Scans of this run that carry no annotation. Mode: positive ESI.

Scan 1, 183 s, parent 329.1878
89.0601 100
91.0742 8
102.0685 6
122.0661 8
133.0853 45
144.0774 65
166.0910 32
167.0926 9
173.0690 7
177.1126 22
188.1014 38
189.0420 9
221.1365 9
254.1436 8

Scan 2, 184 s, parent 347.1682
88.0498 2
89.0601 4
149.0334 2
159.0062 2
193.0634 2
214.9953 2
221.1403 3
227.1057 3
249.1544 2
344.6675 4
345.1034 2
345.1652 5
345.2161 2
347.1695 100

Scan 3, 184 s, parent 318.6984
80.0541 16
89.0606 100
102.0682 21
124.0816 28
133.0850 72
155.1000 30
159.0918 6
177.0713 6
177.1124 24
193.1175 7
221.1411 7
257.1811 6
297.1616 6
301.1490 9

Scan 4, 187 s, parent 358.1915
89.0614 100
103.0393 34
133.0855 39
144.0770 34
166.0904 34
173.0764 14
177.1123 29
178.1144 14
210.1150 14
221.1382 16
276.1559 16
337.1699 13
340.2044 24
351.1992 23

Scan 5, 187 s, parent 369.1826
87.0428 2
89.0618 7
103.0726 3
133.0861 5
160.0472 3
195.0915 2
209.1125 2
210.1159 3
240.1248 2
250.0833 3
308.0128 2
318.8514 3
367.1778 4
369.1832 100

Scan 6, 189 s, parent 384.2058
89.0594 10
133.0850 4
144.0776 6
166.0891 5
177.1159 4
188.1028 2
210.1178 1
221.1407 2
232.1303 2
233.0721 1
373.7187 3
381.6995 4
382.1979 4
384.2056 100

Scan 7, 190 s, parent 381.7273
89.0595 100
133.0853 76
144.0778 56
166.0905 60
177.1116 44
188.1037 82
210.1177 57
217.1147 13
221.1375 14
232.1261 24
233.0727 13
254.1459 23
359.6895 15
373.2108 57

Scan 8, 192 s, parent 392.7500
80.0565 10
89.0598 100
133.0858 90
144.0782 19
146.0946 14
155.0990 17
166.0892 27
177.1124 70
188.1004 13
199.1254 23
221.1393 14
265.1643 8
384.7416 8
391.1941 53

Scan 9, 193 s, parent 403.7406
89.0602 100
133.0855 53
144.0764 30
166.0906 25
177.1124 47
188.1056 36
210.1161 10
221.1372 13
232.1280 22
254.1449 16
384.2374 11
384.7374 12
395.2286 50
395.7214 20

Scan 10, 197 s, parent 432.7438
89.0592 85
103.0412 85
103.0742 38
144.0784 26
155.0972 32
173.0790 100
182.0567 33
195.0964 47
207.1310 33
217.1085 58
274.1835 26
350.2008 30
401.2266 58
424.2354 46

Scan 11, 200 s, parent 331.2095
126.0968 3
130.0635 2
189.0746 3
191.0875 3
191.1477 2
203.0483 3
211.0830 2
223.1173 2
246.0804 3
261.0636 2
270.1085 2
322.1824 2
329.1953 16
331.2088 100

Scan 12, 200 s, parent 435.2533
80.0564 14
87.0452 14
89.0593 63
103.0406 46
124.0806 27
133.0856 100
146.0939 11
155.0995 32
177.1124 67
199.1264 27
221.1395 34
243.1511 24
309.1907 9
428.2601 13

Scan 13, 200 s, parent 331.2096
141.0672 2
163.1519 2
210.0907 2
213.1196 2
224.1056 2
244.1376 3
255.0863 2
281.9190 2
301.1033 2
310.0922 2
311.1037 3
329.1417 2
329.1934 13
331.2081 100

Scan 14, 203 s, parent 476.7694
89.0572 65
103.0422 55
133.0857 100
144.0756 31
166.0910 31
168.1100 23
173.0795 21
177.1124 28
276.1603 34
379.1942 22
437.2438 25
468.2596 52
468.7628 22
473.7635 23

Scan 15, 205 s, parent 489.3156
80.0543 21
89.0615 65
103.0405 52
133.0856 100
144.0763 21
177.1104 50
188.1027 22
254.1419 21
349.1426 26
480.8034 19
483.2783 42
483.7741 26
487.2491 30
487.7326 21

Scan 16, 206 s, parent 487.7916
80.0573 16
89.0606 66
103.0400 44
124.0825 18
133.0874 52
138.0921 43
155.0978 18
177.1196 15
188.0982 15
199.1270 25
345.1423 50
349.1413 100
350.1447 21
486.2227 28

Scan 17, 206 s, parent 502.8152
89.0600 89
133.0868 100
144.0773 23
155.0999 11
166.0907 23
177.1127 40
188.1064 16
199.1248 13
210.1158 13
221.1387 25
243.1518 8
265.1641 15
494.3081 10
501.2612 27

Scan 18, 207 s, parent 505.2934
89.0595 81
133.0867 100
134.0903 11
144.0776 31
155.1018 17
166.0898 23
177.1113 44
188.1018 17
199.1244 17
210.1197 15
221.1386 25
232.1317 20
265.1649 21
502.2573 11

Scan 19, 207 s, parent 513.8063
89.0613 100
103.0388 12
133.0871 68
144.0753 20
166.0903 19
177.1163 30
207.0522 13
210.1173 17
221.1368 26
232.1311 18
494.3031 16
502.8179 18
505.2957 63
505.7932 26

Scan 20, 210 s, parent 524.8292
89.0597 100
102.0697 23
124.0824 18
133.0855 69
144.0751 20
155.0985 25
166.0898 23
177.1148 79
188.1023 29
199.1252 35
210.1104 18
221.1404 29
243.1535 27
523.2734 50

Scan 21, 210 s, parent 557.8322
89.0604 81
133.0854 100
166.0919 30
177.1128 70
188.1046 27
232.1325 23
276.1592 21
538.3291 28
546.8397 27
547.3421 35
549.3201 78
549.8158 45
550.3210 24
557.8329 98

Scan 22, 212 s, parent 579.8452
89.0596 100
131.0695 17
133.0870 82
144.0763 28
166.0921 27
177.1135 48
221.1420 19
232.1301 40
254.1479 28
568.8596 25
569.3564 31
571.3317 87
571.8309 67
579.8441 100

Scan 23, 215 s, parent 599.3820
89.0607 68
133.0857 100
144.0764 19
166.0926 25
177.1100 27
199.1238 13
210.1160 15
232.1321 15
590.8661 32
591.3646 14
593.3512 30
593.8527 34
597.3071 15
599.3759 24

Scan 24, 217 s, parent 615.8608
87.0425 12
89.0596 85
133.0858 100
144.0770 10
166.0919 11
177.1125 51
188.1037 10
199.1257 14
210.1155 12
221.1412 17
265.1622 16
612.3442 12
612.8290 13
612.8849 10

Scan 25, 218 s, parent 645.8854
89.0601 39
133.0875 41
144.0795 9
166.0879 10
177.1133 34
221.1398 15
295.6899 11
634.8956 14
635.3830 9
637.3732 32
637.8726 27
643.4120 16
643.9108 10
645.8877 100

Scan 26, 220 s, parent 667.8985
89.0597 21
133.0872 27
144.0772 9
177.1131 24
221.1387 8
254.1420 8
656.9040 14
657.3984 11
659.3886 24
659.9069 8
660.3951 11
665.4159 12
665.9248 16
667.9003 100

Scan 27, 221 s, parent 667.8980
87.0435 20
89.0606 81
117.0904 23
124.0792 21
133.0869 85
177.1122 49
188.1082 24
199.1266 20
210.1186 20
221.1377 51
657.4070 30
659.9037 24
665.4136 41
667.8964 100

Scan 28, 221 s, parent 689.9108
89.0601 43
133.0871 46
177.1113 39
192.1048 17
257.1313 14
273.1172 13
445.1643 19
463.1717 55
678.9272 23
681.4055 21
681.8994 27
687.4373 34
687.9376 24
689.9136 100

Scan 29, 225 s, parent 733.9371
89.0614 89
144.0771 39
177.1154 31
441.1986 18
593.3585 16
622.0261 16
692.8465 17
722.9557 36
723.4263 22
725.4231 20
731.3259 27
731.4578 83
731.9529 39
733.9430 100

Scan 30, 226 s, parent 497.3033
87.0450 10
89.0605 91
102.0682 28
124.0814 23
133.0857 100
144.0749 21
146.0941 16
155.1039 25
166.0912 42
177.1125 54
188.1007 25
199.1275 25
215.1281 25
221.1402 14

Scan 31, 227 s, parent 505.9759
80.0546 33
87.0449 9
89.0594 87
102.0678 28
103.0403 10
124.0815 22
133.0867 100
134.0899 13
146.0948 23
155.1002 30
166.0928 11
177.1128 62
199.1272 18
221.1400 17

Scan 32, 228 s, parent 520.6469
87.0458 12
89.0600 76
102.0677 35
124.0815 20
133.0856 100
134.0905 10
144.0785 14
146.0949 31
155.0992 44
168.1059 13
175.0965 10
177.1132 65
199.1262 27
221.1352 13

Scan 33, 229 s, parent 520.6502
80.0547 10
87.0451 18
89.0602 96
102.0685 37
124.0812 23
131.0684 11
133.0870 100
144.0770 11
146.0945 20
155.0993 38
177.1131 74
199.1237 22
221.1387 15
265.1639 9

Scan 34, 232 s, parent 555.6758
89.0599 91
131.0673 12
133.0858 100
134.0913 20
144.0780 23
155.1004 28
177.1145 72
199.1279 16
215.1280 58
221.1392 27
243.1445 12
254.1408 11
259.1557 13
541.3220 11

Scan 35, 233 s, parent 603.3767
133.0846 15
215.1280 100
216.1329 11
257.1293 10
259.1574 21
303.1333 10
303.1792 13
567.3404 11
568.3330 6
577.3026 6
585.3489 13
586.3566 6
601.6679 6
603.3817 25

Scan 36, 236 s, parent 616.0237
80.0554 18
89.0606 100
133.0848 86
144.0755 24
168.1034 18
175.0895 24
177.1132 72
188.1025 29
210.1146 29
221.1380 28
232.1343 30
254.1448 25
290.0063 17
613.1727 17

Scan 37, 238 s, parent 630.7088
89.0606 74
103.0404 48
111.0711 21
124.0803 22
133.0865 100
134.0899 24
144.0819 21
166.0950 28
177.1096 22
215.1295 26
221.1385 34
481.2616 21
628.3270 28
628.9993 27

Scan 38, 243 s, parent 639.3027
89.0579 15
133.0898 25
229.1330 17
242.1370 17
301.1546 100
302.1545 21
329.1329 16
411.1472 30
429.1631 47
430.1711 33
431.1794 64
516.2352 19
637.3663 18
639.3022 73

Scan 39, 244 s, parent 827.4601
133.0960 5
145.0991 3
215.1360 6
216.1301 4
289.1493 4
319.1116 4
355.1563 4
409.2628 3
436.2558 5
519.2312 4
597.2045 4
792.7311 3
824.5072 13
827.4662 100

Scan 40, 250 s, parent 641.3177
133.0876 15
155.1010 17
177.1116 14
199.1321 62
301.1558 85
328.1410 26
329.1513 25
401.1694 20
429.1649 93
430.1714 38
431.1830 42
516.2374 50
639.3051 19
641.3171 100

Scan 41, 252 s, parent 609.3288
148.0766 89
150.0920 42
166.0878 85
167.0927 34
168.1035 70
273.1553 29
291.1704 74
293.1862 100
294.1909 28
464.2330 24
465.2244 44
589.3047 45
607.3195 32
609.3353 70

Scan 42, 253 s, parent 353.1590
129.0711 8
143.1075 9
151.1122 17
165.0278 8
172.9896 9
211.1234 11
233.1154 18
235.1267 8
250.1293 10
275.1740 10
293.1346 22
294.1354 11
338.8004 10
353.1591 100

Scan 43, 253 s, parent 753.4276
99.0820 14
117.0422 11
223.9735 13
229.1450 11
257.9714 13
262.1073 12
283.1424 12
358.1503 12
537.2332 14
677.7684 12
694.3685 12
717.3616 12
749.4090 12
753.4240 100

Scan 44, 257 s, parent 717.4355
89.0596 6
166.0894 5
171.1245 9
177.1158 8
187.1129 5
199.1395 7
269.2000 5
295.2080 13
296.2096 6
313.2157 11
341.2094 21
359.2225 100
360.2224 18
715.2343 5

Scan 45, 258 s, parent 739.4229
121.0641 13
160.0854 10
195.1353 10
235.1194 11
262.1249 12
341.1607 11
381.2050 100
382.2046 9
395.1452 14
529.0691 10
600.2941 10
736.4755 10
737.3908 13
739.4148 17

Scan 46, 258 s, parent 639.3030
89.0605 11
133.0853 17
168.1102 11
177.1125 11
257.1288 12
275.1458 12
284.1484 13
301.1548 52
302.1608 19
429.1662 56
431.1803 19
516.2328 23
517.2312 21
639.3053 100

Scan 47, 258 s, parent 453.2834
109.0620 7
149.1276 7
165.0913 6
176.1151 6
191.0438 6
246.1606 6
313.1705 8
355.2127 8
376.9255 6
391.0120 7
393.2631 8
395.1784 7
451.2818 10
453.2815 100

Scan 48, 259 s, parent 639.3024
89.0607 12
124.0797 13
133.0864 13
177.1133 9
273.1631 10
301.1580 53
302.1607 9
329.1479 11
429.1647 51
430.1702 10
431.1829 20
432.1887 9
516.2375 19
639.3007 100

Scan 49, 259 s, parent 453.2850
190.1625 56
195.8919 77
232.1370 79
254.1469 73
265.1553 56
274.2248 71
359.1628 62
373.9467 87
393.2606 56
415.2872 62
427.2960 65
441.7150 79
451.2390 88
451.3215 100

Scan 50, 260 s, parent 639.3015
300.1515 8
301.1539 38
302.1560 8
303.1349 7
328.1440 12
329.1511 15
353.1515 7
429.1652 56
430.1679 7
431.1819 27
432.1795 8
516.2360 35
517.2332 9
639.3047 100

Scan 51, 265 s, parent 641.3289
89.0594 15
133.0887 13
257.1279 11
269.1268 13
273.1628 12
301.1550 50
303.1311 24
328.1368 10
329.1489 20
429.1652 29
431.1827 24
516.2324 100
517.2379 60
639.3041 13

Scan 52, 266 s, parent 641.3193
301.1551 53
302.1570 9
303.1438 9
328.1415 12
329.1515 10
401.1740 5
429.1646 28
430.1760 6
431.1799 13
432.1929 5
516.2349 100
517.2390 33
639.2999 16
641.3201 40

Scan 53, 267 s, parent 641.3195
133.0865 6
301.1548 49
302.1583 19
303.1379 8
328.1442 9
329.1459 8
429.1653 39
430.1705 8
431.1778 19
432.1803 6
516.2354 100
517.2354 33
639.3019 27
641.3219 55

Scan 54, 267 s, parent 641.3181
169.1211 7
301.1554 59
302.1549 16
303.1375 10
329.1512 11
413.1734 7
429.1648 42
430.1621 10
431.1824 18
516.2338 100
517.2401 33
518.2440 10
639.3046 27
641.3166 65

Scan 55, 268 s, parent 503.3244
93.0692 15
123.1173 9
133.0803 12
184.1450 10
231.1236 9
276.1634 10
303.1368 9
461.7740 11
484.9577 10
491.4719 11
491.9253 10
500.2865 12
501.2877 12
503.3184 100

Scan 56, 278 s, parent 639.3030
300.1475 8
301.1559 89
302.1561 10
303.1380 17
328.1436 20
329.1506 15
413.1665 15
429.1678 30
430.1775 9
431.1818 30
432.1871 15
516.2320 100
517.2388 24
639.3011 76

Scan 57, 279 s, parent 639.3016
177.1104 13
301.1556 80
302.1671 20
303.1336 10
328.1397 10
371.1582 11
429.1665 47
430.1689 14
431.1822 36
432.1870 10
516.2338 69
517.2413 17
637.2820 17
639.3017 100

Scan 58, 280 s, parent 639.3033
166.0924 14
257.1284 17
273.1418 15
285.1236 17
301.1565 52
302.1591 25
429.1614 21
430.1761 22
431.1759 33
432.1833 16
516.2397 42
637.2905 31
637.3730 37
639.2953 100

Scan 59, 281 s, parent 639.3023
273.1607 13
301.1541 100
302.1581 21
303.1328 13
328.1468 19
329.1514 15
353.1477 10
401.1751 15
429.1654 44
430.1734 14
431.1792 24
516.2347 26
637.2849 14
639.3042 80

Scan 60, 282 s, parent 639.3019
257.1301 6
301.1559 53
302.1561 11
303.1349 6
328.1415 9
329.1538 7
413.1711 7
429.1682 30
430.1657 9
431.1815 18
432.1855 6
516.2361 15
637.2847 23
639.3051 100

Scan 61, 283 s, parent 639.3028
273.1635 11
301.1546 58
302.1576 10
328.1412 9
401.1652 6
411.1601 7
413.1725 7
429.1682 37
430.1708 6
431.1750 12
516.2349 11
517.2476 12
637.2876 29
639.3035 100

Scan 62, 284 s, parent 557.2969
85.0665 5
89.0597 9
93.0324 6
199.1281 5
205.1178 5
233.1789 7
295.1474 5
369.1758 5
484.2249 5
509.0280 5
522.2488 5
541.3937 6
555.2421 5
557.2927 100

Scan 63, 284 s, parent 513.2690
89.0593 7
117.0698 6
157.1135 6
175.1479 6
213.1248 5
217.8896 8
279.0356 5
426.2011 5
443.2005 6
469.2022 6
497.2942 6
498.6801 6
511.3256 7
513.2629 100

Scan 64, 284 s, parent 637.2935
177.1169 17
273.1662 14
285.1157 17
301.1551 100
302.1553 16
303.1343 17
328.1435 17
371.1604 20
429.1670 30
431.1744 31
495.2776 16
628.8582 15
635.3996 37
637.2850 68

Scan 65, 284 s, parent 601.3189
131.0870 9
197.1225 9
221.1385 14
223.0573 10
228.1402 9
239.1579 9
258.1029 9
265.1429 9
327.0287 9
439.2386 10
479.2358 9
511.7023 11
599.2626 14
601.3176 100

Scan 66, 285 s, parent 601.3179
81.0745 8
131.0766 8
147.1195 5
177.1100 5
188.1070 7
198.0706 5
205.1670 6
271.1491 5
289.1580 10
323.1393 5
419.2136 5
472.5617 5
599.2597 10
601.3168 100

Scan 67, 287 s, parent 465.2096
86.0980 9
238.2489 8
261.1040 8
311.0756 9
343.1751 10
347.1772 10
359.1689 8
360.1377 9
385.2159 10
405.1882 8
422.4826 8
423.2391 8
429.2531 8
465.2123 100

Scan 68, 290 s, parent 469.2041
99.0737 8
137.0984 7
147.1156 36
187.0180 8
279.1701 10
332.2009 9
349.1501 15
358.2429 10
361.0135 8
409.1812 38
465.1511 8
467.2254 24
467.2627 8
469.2076 100

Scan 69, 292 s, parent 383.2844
133.0869 5
171.1378 100
172.1408 17
365.2521 16
366.2587 5
381.1856 2

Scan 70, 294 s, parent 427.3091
89.0566 2
171.1382 100
172.1428 11
409.2798 11
410.2828 5

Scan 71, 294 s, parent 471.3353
89.0612 4
133.0858 3
171.1388 100
172.1407 9
453.3073 17
454.3130 5
469.2100 3
471.3351 4

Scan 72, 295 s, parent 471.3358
89.0616 3
133.0875 3
171.1383 100
172.1420 11
453.3084 15
454.3091 5
471.3341 4

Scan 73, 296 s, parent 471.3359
89.0595 3
133.0854 2
171.1385 100
172.1429 11
453.3069 14
454.3137 4
471.3398 4

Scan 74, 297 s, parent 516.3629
89.0588 3
133.0868 5
171.1386 100
172.1418 12
177.1121 2
497.3318 13
498.3341 4
514.3585 17

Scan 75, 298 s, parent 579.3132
162.1167 5
171.1403 7
182.0612 4
222.0194 4
303.1654 4
401.2854 6
483.2882 10
483.3526 4
535.5411 4
546.2633 4
554.0367 3
572.3326 4
577.3156 10
579.3142 100

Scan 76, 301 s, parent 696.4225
551.3038 4
696.4222 100

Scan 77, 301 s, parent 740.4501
171.1387 2
172.1412 2
595.3257 2
740.4490 100

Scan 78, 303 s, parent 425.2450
89.0602 12
133.0858 13
134.0882 7
171.1391 85
172.1396 6
177.1151 13
265.1644 5
273.1866 6
328.1039 6
363.1741 7
391.1465 5
422.7332 7
423.2020 14
425.2458 100

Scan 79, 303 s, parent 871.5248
171.1411 7
172.1407 6
181.1086 2
323.2609 4
343.1267 2
343.8131 2
381.3598 2
400.6820 2
726.1306 3
867.5540 2
868.5562 5
869.3546 2
869.5643 2
871.5240 100

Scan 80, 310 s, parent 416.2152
107.0856 5
119.0644 4
119.0864 100
120.0892 12
135.0801 13
147.0667 3
281.1435 4
416.2205 2

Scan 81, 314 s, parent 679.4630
112.0506 7
143.0851 7
161.1219 8
199.1340 8
207.0678 6
215.1391 6
369.1319 8
389.2360 7
464.0290 8
492.3075 7
559.2688 6
641.3471 6
677.2816 8
679.4601 100

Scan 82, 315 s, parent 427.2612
121.0993 8
127.0147 8
140.0724 8
142.1398 9
147.1238 10
254.2569 9
285.2434 100
286.2461 23
368.3245 8
375.2832 7
380.3683 8
408.2547 24
425.2839 18
427.2634 14

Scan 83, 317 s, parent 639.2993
143.0860 16
159.0345 10
184.0088 9
193.1267 12
199.1467 14
322.2307 10
345.2494 10
459.2235 13
499.9974 10
559.2919 12
579.2820 30
609.3624 10
637.2782 20
639.3051 100

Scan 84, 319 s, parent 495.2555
119.0863 13
159.1179 12
175.1487 34
197.1534 11
217.1023 9
235.1723 14
375.2147 18
377.1930 13
415.2266 12
435.2356 10
436.2460 10
437.2183 21
493.2529 15
495.2594 100

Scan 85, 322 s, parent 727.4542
87.0430 4
133.0833 3
256.8250 3
323.2657 5
340.2563 3
357.1390 4
357.2826 12
358.2837 4
415.2820 100
416.2843 29
433.2965 5
605.2751 5
724.3558 3
725.3303 9

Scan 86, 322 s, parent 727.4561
225.1639 5
283.2049 6
321.2458 5
337.1053 4
339.2525 5
415.2820 100
416.2911 23
417.3005 5
433.2977 14
544.2704 5
547.2531 5
666.3195 4
724.3177 5
725.3258 7

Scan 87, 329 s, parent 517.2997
129.0752 9
174.0064 8
199.1324 17
226.1868 8
227.1234 8
269.1316 8
294.0853 8
321.2369 7
326.2757 10
379.2206 7
450.7353 7
475.0500 7
501.3136 11
517.2950 100

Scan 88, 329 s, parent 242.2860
81.0317 3
85.1011 13
152.8742 4
167.0685 4
179.1110 5
200.1992 3
204.1322 5
242.2844 100

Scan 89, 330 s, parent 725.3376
129.0750 11
145.1039 14
155.0709 16
166.0927 13
267.1633 11
289.1586 13
371.1632 11
547.2830 11
554.8868 12
623.9046 12
665.3218 21
666.3174 12
715.4337 13
725.3317 100

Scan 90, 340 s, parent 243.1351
85.0647 93
112.0557 100
125.9611 59
165.0712 100
174.0611 90
202.2225 72
202.8818 76
203.2220 76
204.9292 62
224.9660 69

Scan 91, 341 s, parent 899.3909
133.0861 29
337.2131 25
446.9742 13
537.3558 15
540.2632 13
571.2798 16
657.3000 16
747.6906 17
779.3388 15
837.3973 18
860.5660 15
897.4118 27
897.4421 30
899.3946 100

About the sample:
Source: Homo sapiens
Instrument: maXis impact HD
Preparation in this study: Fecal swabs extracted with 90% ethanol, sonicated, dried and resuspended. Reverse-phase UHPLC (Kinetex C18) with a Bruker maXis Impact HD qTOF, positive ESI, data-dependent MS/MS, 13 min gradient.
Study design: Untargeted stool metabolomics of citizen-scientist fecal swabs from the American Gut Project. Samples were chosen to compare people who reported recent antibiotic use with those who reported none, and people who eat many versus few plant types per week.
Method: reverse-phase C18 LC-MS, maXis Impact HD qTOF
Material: stool (fecal swab)
Extract: 90% ethanol-water
Dataset: American Gut Phase 1 - Metabolomics
Tags: human, stool, fecal, metabolome
MassIVE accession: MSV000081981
